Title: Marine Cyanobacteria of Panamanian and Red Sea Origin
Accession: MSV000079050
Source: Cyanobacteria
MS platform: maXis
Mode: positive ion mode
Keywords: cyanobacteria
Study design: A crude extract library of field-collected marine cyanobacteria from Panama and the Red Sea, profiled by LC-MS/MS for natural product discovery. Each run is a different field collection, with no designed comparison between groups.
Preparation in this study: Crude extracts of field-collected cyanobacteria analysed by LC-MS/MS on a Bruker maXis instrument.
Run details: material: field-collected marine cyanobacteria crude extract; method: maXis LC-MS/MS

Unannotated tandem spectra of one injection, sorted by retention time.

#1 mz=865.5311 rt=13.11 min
[146.1169] 11
[533.2506] 9
[591.2612] 100
[592.2615] 34
[593.2777] 26
[594.2786] 12
[595.2748] 5
[862.5946] 6
[863.5895] 7
[865.5214] 20

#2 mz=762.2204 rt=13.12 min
[149.0442] 48
[221.0849] 38
[281.0519] 52
[299.0623] 62
[359.0302] 46
[430.0872] 34
[758.2216] 61
[758.5421] 74
[759.2197] 80
[760.2194] 100

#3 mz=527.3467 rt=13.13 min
[269.0975] 5
[415.2163] 7
[416.2218] 5
[455.2501] 6
[456.2517] 23
[457.2698] 5
[524.5098] 7
[525.2849] 12
[525.4507] 26
[527.3448] 100

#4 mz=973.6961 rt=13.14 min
[549.3785] 67
[591.2657] 44
[608.2598] 50
[609.2596] 68
[699.3309] 53
[743.5457] 46
[859.6206] 79
[970.7380] 64
[971.7068] 59
[973.6912] 100

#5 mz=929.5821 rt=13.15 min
[591.2586] 12
[593.3115] 15
[608.2640] 35
[609.2704] 56
[610.2769] 19
[651.2808] 72
[652.2855] 28
[653.3323] 30
[654.3340] 16
[929.5798] 100

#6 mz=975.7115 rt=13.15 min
[549.3762] 16
[551.3896] 17
[591.2556] 16
[699.3318] 16
[859.6217] 24
[860.6353] 18
[973.4554] 16
[973.5970] 29
[973.6943] 21
[975.7081] 100

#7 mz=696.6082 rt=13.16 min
[352.2873] 30
[458.3865] 32
[459.3990] 25
[460.3700] 35
[460.4033] 52
[474.4214] 43
[693.6049] 40
[694.5618] 75
[694.6192] 41
[696.6029] 100

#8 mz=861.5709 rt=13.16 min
[128.1055] 18
[351.1074] 13
[533.2538] 57
[587.2161] 13
[592.2682] 38
[593.2766] 100
[594.2769] 35
[602.3223] 14
[858.6011] 14
[861.5651] 67

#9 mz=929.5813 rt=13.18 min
[591.2567] 17
[593.3102] 22
[608.2600] 35
[609.2650] 58
[610.2691] 15
[651.2769] 70
[652.2784] 33
[653.3223] 34
[654.3305] 17
[929.5696] 100

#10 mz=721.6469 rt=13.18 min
[116.0667] 15
[236.1507] 10
[380.3138] 55
[381.3117] 21
[439.3879] 15
[474.4084] 11
[719.4841] 16
[719.5370] 9
[719.6268] 19
[721.6394] 100

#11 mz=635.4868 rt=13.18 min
[129.0959] 5
[133.0861] 5
[353.2241] 18
[632.4428] 11
[633.4151] 14
[633.4454] 17
[633.6143] 7
[635.4804] 100

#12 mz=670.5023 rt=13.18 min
[432.3721] 9
[446.2467] 15
[446.3409] 12
[460.3944] 10
[460.4268] 13
[558.3721] 36
[559.3751] 13
[667.5735] 17
[668.5413] 15
[670.4968] 100
